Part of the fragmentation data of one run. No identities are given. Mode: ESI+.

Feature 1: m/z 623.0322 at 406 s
(269.925, 4); (289.930, 6); (290.917, 4); (331.944, 10); (351.952, 8)
(353.949, 4); (393.964, 19); (413.972, 11); (415.966, 12); (455.983, 17)
(457.979, 5); (475.990, 20); (477.985, 32); (478.983, 4); (540.005, 83)
(541.006, 9); (558.015, 28); (623.032, 100)

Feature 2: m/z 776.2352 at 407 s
(73.013, 7); (149.022, 6); (167.034, 8); (223.047, 32); (224.048, 7)
(225.029, 9); (266.986, 5); (281.039, 12); (284.997, 20); (285.999, 5)
(297.070, 10); (299.050, 41); (300.051, 10); (301.048, 6); (341.010, 13)
(355.061, 100); (356.062, 35); (357.060, 17); (359.021, 42); (360.020, 13)
(361.017, 8); (371.093, 32); (372.094, 13); (373.090, 8); (415.031, 5)
(429.083, 21); (430.084, 9); (431.081, 7); (445.116, 10); (773.518, 7)

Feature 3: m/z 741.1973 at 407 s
(73.014, 5); (91.027, 6); (147.043, 11); (149.021, 30); (167.034, 34)
(168.033, 8); (207.016, 4); (221.069, 14); (225.027, 23); (239.080, 28)
(240.081, 8); (281.038, 28); (282.043, 10); (283.034, 7); (284.996, 9)
(299.050, 100); (300.051, 23); (301.051, 16); (341.010, 11); (342.010, 6)
(343.006, 5); (344.967, 18); (347.213, 4); (355.060, 19); (356.061, 5)
(359.020, 43); (360.023, 19); (361.021, 12); (415.031, 29); (416.029, 14)
(417.026, 7); (429.084, 11); (739.483, 5)

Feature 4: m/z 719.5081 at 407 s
(155.009, 5); (155.085, 5); (291.181, 10); (449.284, 14); (450.291, 5)
(461.250, 9); (585.447, 25); (586.451, 8); (587.456, 6); (716.526, 4)
(717.494, 100); (719.507, 41)

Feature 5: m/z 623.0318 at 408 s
(269.924, 5); (289.932, 6); (329.948, 3); (331.944, 10); (333.940, 3)
(351.951, 7); (353.948, 4); (373.958, 4); (393.964, 17); (395.961, 4)
(413.971, 13); (415.967, 11); (455.983, 16); (457.978, 5); (475.990, 19)
(477.986, 32); (478.985, 4); (540.004, 83); (541.006, 9); (558.015, 26)
(623.031, 100)

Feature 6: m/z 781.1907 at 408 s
(149.021, 4); (167.035, 2); (223.047, 12); (224.049, 5); (225.030, 4)
(281.039, 3); (283.040, 2); (284.997, 6); (285.996, 4); (286.996, 4)
(297.071, 2); (298.074, 2); (299.051, 14); (300.052, 7); (301.049, 9)
(302.049, 3); (341.010, 2); (343.007, 3); (355.062, 23); (356.062, 17)
(357.060, 22); (358.060, 5); (359.020, 10); (360.021, 7); (361.017, 9)
(362.018, 3); (371.093, 5); (372.093, 5); (373.090, 7); (374.087, 2)
(429.083, 4); (430.083, 4); (431.080, 4); (432.080, 3); (447.114, 3)
(781.190, 100)

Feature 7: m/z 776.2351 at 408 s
(73.013, 4); (149.022, 7); (167.035, 10); (223.047, 27); (224.047, 7)
(225.028, 10); (266.986, 6); (281.038, 11); (284.998, 20); (285.999, 7)
(297.071, 10); (299.050, 46); (300.052, 12); (301.049, 6); (341.009, 9)
(355.061, 100); (356.063, 36); (357.060, 17); (359.020, 38); (360.020, 11)
(361.019, 7); (371.093, 31); (372.094, 11); (373.083, 7); (415.030, 5)
(429.083, 22); (430.084, 9); (431.081, 4); (445.115, 9)

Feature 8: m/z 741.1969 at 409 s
(73.014, 5); (147.042, 10); (149.021, 28); (167.034, 25); (207.017, 5)
(221.068, 9); (225.027, 17); (239.080, 29); (240.081, 5); (281.038, 28)
(282.038, 7); (284.998, 9); (299.050, 100); (300.050, 28); (301.049, 12)
(341.009, 13); (342.010, 6); (344.968, 16); (355.061, 18); (356.063, 6)
(359.021, 49); (360.021, 18); (361.019, 7); (415.030, 24); (416.032, 10)
(417.030, 5); (429.084, 13); (430.080, 6); (503.106, 4); (739.491, 7)

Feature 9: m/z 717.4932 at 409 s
(121.003, 1); (125.070, 2); (149.109, 1); (155.008, 2); (155.084, 1)
(223.191, 2); (291.181, 16); (292.185, 1); (313.261, 2); (427.303, 2)
(428.308, 1); (449.285, 9); (450.283, 2); (461.245, 5); (462.254, 2)
(463.258, 2); (563.470, 2); (564.462, 1); (585.448, 19); (586.453, 8)
(587.460, 4); (588.463, 2); (603.458, 1); (628.281, 1); (701.483, 2)
(702.395, 2); (714.537, 2); (714.595, 1); (715.471, 1); (715.519, 3)
(717.493, 100)

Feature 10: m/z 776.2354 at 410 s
(73.014, 5); (149.021, 7); (167.034, 9); (223.047, 28); (224.048, 8)
(225.028, 9); (266.987, 6); (281.039, 12); (284.998, 23); (285.998, 6)
(297.070, 8); (299.050, 45); (300.050, 13); (301.049, 7); (341.008, 9)
(355.062, 100); (356.061, 32); (357.060, 22); (358.062, 5); (359.020, 37)
(360.022, 12); (361.015, 7); (371.093, 25); (372.095, 12); (373.085, 8)
(415.030, 5); (429.084, 21); (430.084, 9); (431.080, 7); (445.113, 6)

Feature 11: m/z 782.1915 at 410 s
(167.037, 2); (223.046, 6); (224.049, 2); (225.040, 5); (227.031, 2)
(281.039, 2); (284.998, 6); (285.999, 4); (286.996, 4); (299.051, 7)
(300.049, 7); (301.048, 6); (302.052, 3); (341.006, 2); (343.010, 2)
(355.061, 10); (356.062, 11); (357.060, 17); (358.060, 9); (359.023, 3)
(359.054, 2); (360.020, 3); (361.018, 6); (362.024, 4); (363.016, 2)
(371.093, 3); (372.098, 3); (373.091, 5); (374.087, 3); (416.034, 2)
(430.086, 3); (431.080, 4); (432.084, 4); (779.540, 2); (779.589, 2)
(782.191, 100)

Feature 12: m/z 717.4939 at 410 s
(81.039, 1); (111.086, 1); (141.105, 1); (155.085, 2); (181.066, 1)
(251.185, 1); (281.088, 1); (291.183, 13); (292.185, 3); (293.194, 2)
(449.282, 7); (450.287, 3); (461.248, 8); (462.251, 2); (585.447, 20)
(586.446, 8); (587.457, 2); (588.469, 1); (604.452, 1); (669.397, 1)
(670.405, 2); (701.494, 1); (702.408, 2); (714.490, 2); (714.529, 2)
(714.626, 1); (715.513, 3); (715.585, 2); (717.493, 100)

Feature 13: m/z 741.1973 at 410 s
(73.016, 6); (107.059, 5); (147.041, 10); (149.022, 25); (167.034, 35)
(168.039, 5); (207.015, 5); (225.027, 24); (239.080, 33); (240.082, 5)
(241.078, 5); (281.038, 24); (282.041, 7); (284.999, 6); (291.182, 7)
(299.050, 100); (300.049, 28); (301.046, 10); (313.164, 5); (313.262, 9)
(341.008, 10); (344.969, 24); (347.205, 6); (355.061, 15); (356.065, 8)
(359.021, 48); (360.019, 14); (361.019, 11); (415.029, 20); (416.031, 6)
(418.986, 5); (429.080, 10); (738.565, 6); (739.328, 7); (739.475, 13)
(739.567, 6)

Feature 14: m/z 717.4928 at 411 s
(109.075, 3); (123.014, 1); (141.108, 1); (205.177, 2); (223.191, 2)
(251.186, 5); (291.182, 16); (292.184, 4); (427.301, 2); (449.283, 10)
(450.286, 2); (451.286, 1); (461.208, 1); (461.248, 8); (462.244, 1)
(563.468, 3); (585.447, 30); (586.453, 10); (587.453, 2); (669.405, 4)
(670.402, 2); (697.180, 1); (702.409, 4); (714.509, 2); (714.590, 1)
(715.512, 4); (715.575, 2); (717.493, 100)

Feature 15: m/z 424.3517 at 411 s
(200.088, 10); (312.222, 100); (313.224, 26); (352.254, 14); (424.353, 25)

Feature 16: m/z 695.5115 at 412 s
(109.073, 14); (115.013, 9); (121.076, 10); (123.090, 15); (125.069, 30)
(135.092, 10); (141.104, 11); (155.084, 36); (190.882, 14); (205.178, 15)
(223.189, 29); (233.176, 21); (239.220, 18); (251.187, 54); (252.193, 9)
(285.233, 18); (311.285, 15); (312.289, 14); (313.263, 32); (314.270, 10)
(325.227, 29); (326.227, 10); (427.301, 60); (439.262, 47); (440.269, 19)
(441.313, 11); (469.271, 41); (470.280, 10); (495.435, 9); (535.296, 10)
(563.465, 100); (564.469, 36); (565.463, 14); (648.418, 12); (692.515, 15)
(693.518, 18)

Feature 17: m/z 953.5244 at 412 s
(162.885, 6); (504.250, 8); (511.214, 6); (548.240, 11); (554.210, 9)
(560.246, 6); (561.250, 22); (562.247, 7); (576.280, 14); (584.226, 6)
(594.220, 6); (597.227, 6); (612.245, 9); (620.266, 82); (621.270, 48)
(622.269, 19); (625.221, 42); (626.223, 30); (627.226, 20); (628.228, 7)
(638.228, 29); (639.226, 16); (640.220, 9); (641.221, 6); (643.241, 9)
(644.224, 7); (656.237, 8); (658.228, 7); (685.250, 7); (686.236, 8)
(711.263, 11); (935.508, 46); (936.517, 34); (937.511, 27); (938.515, 12)
(953.523, 100)

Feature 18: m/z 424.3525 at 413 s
(200.088, 15); (312.222, 100); (313.226, 25); (352.254, 19); (353.259, 6)
(424.351, 26)

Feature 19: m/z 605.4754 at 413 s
(291.183, 17); (293.196, 11); (313.265, 7); (347.215, 3); (349.228, 3)
(503.242, 4); (603.394, 4); (603.458, 71); (605.474, 100)

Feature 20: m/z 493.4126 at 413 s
(100.047, 25); (101.031, 4); (101.050, 4); (109.074, 5); (123.016, 5)
(168.059, 12); (209.093, 4); (237.097, 5); (250.149, 5); (308.191, 46)
(309.193, 7); (321.231, 8); (322.241, 8); (364.252, 4); (381.281, 5)
(392.321, 9); (420.321, 75); (421.323, 21); (490.313, 3); (490.394, 3)
(491.224, 5); (493.410, 100)

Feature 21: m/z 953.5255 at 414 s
(221.066, 5); (503.243, 6); (504.244, 5); (537.199, 10); (540.199, 5)
(548.237, 7); (560.237, 10); (561.246, 16); (565.196, 7); (570.200, 6)
(572.210, 6); (576.274, 13); (612.251, 12); (613.254, 9); (620.192, 5)
(620.264, 100); (621.267, 44); (622.277, 6); (625.219, 53); (626.223, 19)
(627.219, 15); (628.223, 8); (638.223, 14); (639.222, 6); (640.228, 14)
(643.238, 12); (685.241, 9); (711.269, 10); (935.513, 34); (936.525, 25)
(937.517, 23); (938.513, 11); (949.569, 5); (950.580, 5); (951.415, 5)
(953.524, 88)

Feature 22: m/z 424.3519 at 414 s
(200.088, 14); (312.222, 100); (313.226, 26); (352.256, 19); (353.260, 5)
(424.352, 26)

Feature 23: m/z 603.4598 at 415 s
(177.108, 1); (195.084, 1); (237.098, 1); (275.184, 1); (291.181, 24)
(292.184, 4); (293.197, 6); (313.265, 6); (314.263, 2); (319.211, 3)
(335.246, 1); (347.212, 3); (349.229, 2); (503.246, 1); (547.463, 1)
(600.499, 1); (600.569, 1); (601.447, 4); (601.471, 4); (603.460, 100)

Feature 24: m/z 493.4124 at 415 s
(72.013, 4); (100.046, 24); (123.019, 7); (137.035, 5); (168.058, 17)
(182.075, 4); (250.148, 6); (308.191, 41); (309.191, 6); (321.236, 4)
(322.238, 9); (336.263, 6); (381.285, 16); (382.286, 4); (392.323, 10)
(393.327, 7); (420.318, 93); (421.327, 28); (422.326, 6); (493.409, 100)

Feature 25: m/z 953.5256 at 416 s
(284.802, 5); (503.239, 6); (511.226, 8); (516.244, 6); (537.205, 7)
(538.203, 6); (542.232, 9); (548.230, 8); (561.245, 10); (562.255, 10)
(570.209, 11); (576.270, 8); (577.283, 8); (579.215, 8); (597.219, 11)
(612.242, 6); (620.265, 76); (621.263, 40); (622.268, 14); (625.223, 53)
(626.225, 23); (627.224, 19); (638.227, 13); (639.231, 8); (641.204, 7)
(644.232, 5); (685.246, 9); (707.313, 9); (711.258, 7); (712.266, 5)
(935.510, 30); (936.521, 32); (937.522, 23); (938.520, 10); (951.609, 7)
(953.525, 100)

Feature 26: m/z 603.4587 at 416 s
(291.180, 26); (292.183, 6); (293.196, 6); (313.264, 9); (314.270, 2)
(319.216, 2); (347.209, 6); (348.215, 1); (349.230, 1); (375.239, 1)
(600.498, 1); (601.469, 3); (603.459, 100)

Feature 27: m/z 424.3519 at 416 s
(109.075, 4); (200.089, 11); (237.095, 5); (312.222, 100); (313.225, 23)
(352.256, 21); (353.259, 6); (424.356, 20)

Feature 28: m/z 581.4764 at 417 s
(141.103, 6); (155.085, 12); (223.189, 10); (237.064, 100); (238.064, 21)
(239.061, 8); (251.186, 5); (311.085, 6); (313.263, 22); (314.267, 4)
(325.227, 7); (563.466, 8)

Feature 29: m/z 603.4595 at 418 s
(291.181, 26); (292.184, 5); (293.192, 2); (313.263, 5); (314.269, 1)
(319.214, 1); (347.211, 8); (601.444, 3); (603.459, 100)

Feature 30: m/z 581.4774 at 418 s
(95.056, 5); (109.074, 4); (113.069, 4); (125.071, 9); (141.104, 12)
(155.084, 24); (223.189, 17); (237.064, 100); (238.065, 20); (239.062, 9)
(251.187, 10); (311.087, 5); (313.264, 37); (314.265, 11); (325.228, 12)
(563.467, 21); (564.470, 8)

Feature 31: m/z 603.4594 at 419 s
(291.181, 35); (292.184, 6); (313.263, 6); (314.264, 2); (347.209, 7)
(348.211, 2); (601.447, 3); (603.459, 100)

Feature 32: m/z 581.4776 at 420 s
(95.056, 8); (97.069, 5); (107.057, 5); (109.072, 13); (113.069, 12)
(121.075, 8); (123.090, 13); (125.070, 22); (135.094, 5); (141.104, 33)
(149.109, 7); (155.084, 58); (205.176, 11); (215.164, 5); (223.189, 52)
(224.192, 8); (233.176, 8); (237.063, 16); (239.224, 5); (251.186, 23)
(252.192, 6); (313.262, 100); (314.265, 24); (325.228, 29); (326.233, 5)
(563.465, 38); (564.469, 19); (565.469, 5); (578.320, 4)

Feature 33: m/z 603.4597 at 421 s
(291.181, 35); (292.185, 7); (313.264, 5); (347.210, 9); (348.219, 2)
(601.445, 6); (603.459, 100)

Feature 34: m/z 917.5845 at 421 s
(480.249, 3); (503.245, 9); (520.248, 5); (521.251, 8); (522.252, 4)
(552.274, 12); (553.275, 6); (565.243, 16); (566.245, 7); (579.260, 45)
(580.265, 25); (581.267, 7); (591.256, 6); (606.248, 12); (607.255, 41)
(608.258, 13); (609.267, 5); (638.274, 5); (639.283, 73); (640.284, 36)
(641.289, 8); (799.556, 11); (800.556, 6); (857.557, 9); (858.568, 10)
(859.571, 3); (885.557, 55); (886.560, 31); (887.568, 10); (888.575, 3)
(917.583, 100)

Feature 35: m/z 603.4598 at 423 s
(291.182, 40); (292.186, 7); (313.263, 6); (314.268, 2); (347.211, 10)
(601.446, 11); (603.460, 100)

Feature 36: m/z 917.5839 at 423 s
(480.249, 4); (503.243, 11); (504.243, 4); (521.250, 8); (552.271, 14)
(553.275, 6); (565.245, 13); (566.246, 7); (579.260, 47); (580.265, 20)
(581.268, 5); (591.259, 7); (606.250, 9); (607.255, 35); (608.261, 16)
(609.256, 4); (638.278, 5); (639.283, 86); (640.285, 27); (641.282, 10)
(799.557, 12); (800.560, 5); (857.566, 7); (858.566, 10); (859.565, 4)
(885.556, 58); (886.561, 34); (887.565, 11); (917.583, 100)

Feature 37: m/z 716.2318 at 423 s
(73.013, 5); (149.022, 7); (167.034, 10); (223.047, 19); (225.027, 13)
(237.063, 85); (238.065, 19); (239.060, 9); (239.083, 8); (266.986, 5)
(281.039, 13); (284.998, 29); (285.998, 7); (286.993, 4); (297.071, 8)
(299.050, 37); (300.050, 12); (301.051, 8); (303.010, 4); (311.088, 5)
(341.010, 19); (343.007, 5); (355.061, 100); (356.061, 36); (357.059, 19)
(358.058, 7); (359.020, 58); (360.021, 19); (361.017, 12); (371.094, 30)
(372.094, 8); (373.086, 7); (429.083, 37); (430.086, 14); (431.081, 10)
(445.114, 8)

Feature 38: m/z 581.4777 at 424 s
(79.022, 6); (81.038, 5); (95.056, 7); (109.073, 9); (121.075, 17)
(123.054, 4); (125.070, 10); (135.092, 4); (141.105, 10); (149.108, 12)
(153.068, 5); (205.178, 4); (223.148, 5); (223.189, 42); (224.192, 5)
(233.172, 5); (251.188, 16); (277.126, 8); (313.263, 100); (314.267, 11)
(315.268, 4); (325.228, 15); (326.227, 4); (535.272, 7); (536.274, 7)
(558.017, 8); (563.464, 27); (564.466, 10); (578.314, 7); (578.441, 6)
(578.671, 5); (579.310, 4); (579.397, 4)

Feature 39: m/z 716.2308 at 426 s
(73.014, 7); (147.041, 4); (149.022, 7); (167.034, 10); (223.047, 17)
(224.049, 4); (225.026, 12); (237.064, 86); (238.065, 18); (239.065, 9)
(266.985, 7); (281.038, 12); (284.997, 30); (285.997, 7); (286.996, 4)
(297.070, 7); (299.050, 39); (300.052, 11); (301.047, 5); (341.008, 14)
(342.008, 5); (355.061, 100); (356.062, 28); (357.059, 21); (359.020, 53)
(360.021, 18); (361.018, 13); (371.094, 25); (372.095, 8); (373.083, 6)
(429.083, 30); (430.085, 14); (431.082, 7); (445.117, 8)

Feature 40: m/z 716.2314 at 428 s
(73.013, 9); (149.022, 7); (167.034, 10); (223.047, 21); (224.048, 5)
(225.027, 14); (237.064, 84); (238.065, 19); (239.065, 9); (266.986, 8)
(281.039, 11); (284.998, 29); (285.999, 6); (286.996, 4); (297.071, 7)
(299.051, 39); (300.052, 12); (301.049, 6); (311.087, 5); (341.009, 15)
(342.009, 6); (343.005, 4); (355.061, 100); (356.062, 32); (357.060, 20)
(359.020, 49); (360.020, 17); (361.018, 10); (371.093, 22); (372.093, 7)
(373.082, 6); (429.083, 29); (430.085, 12); (431.081, 8); (445.115, 6)

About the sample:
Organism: Moorena bouillonii
Instrument: impact HD
Latitude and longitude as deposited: 5.89 N, 162.06 W
Shrimp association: shrimp
Material: cyanobacterial biomass
Setting: Palmyra Atoll
Extract: dichloromethane-methanol (2:1)
Project: Moorena bouillonii extracts
Repository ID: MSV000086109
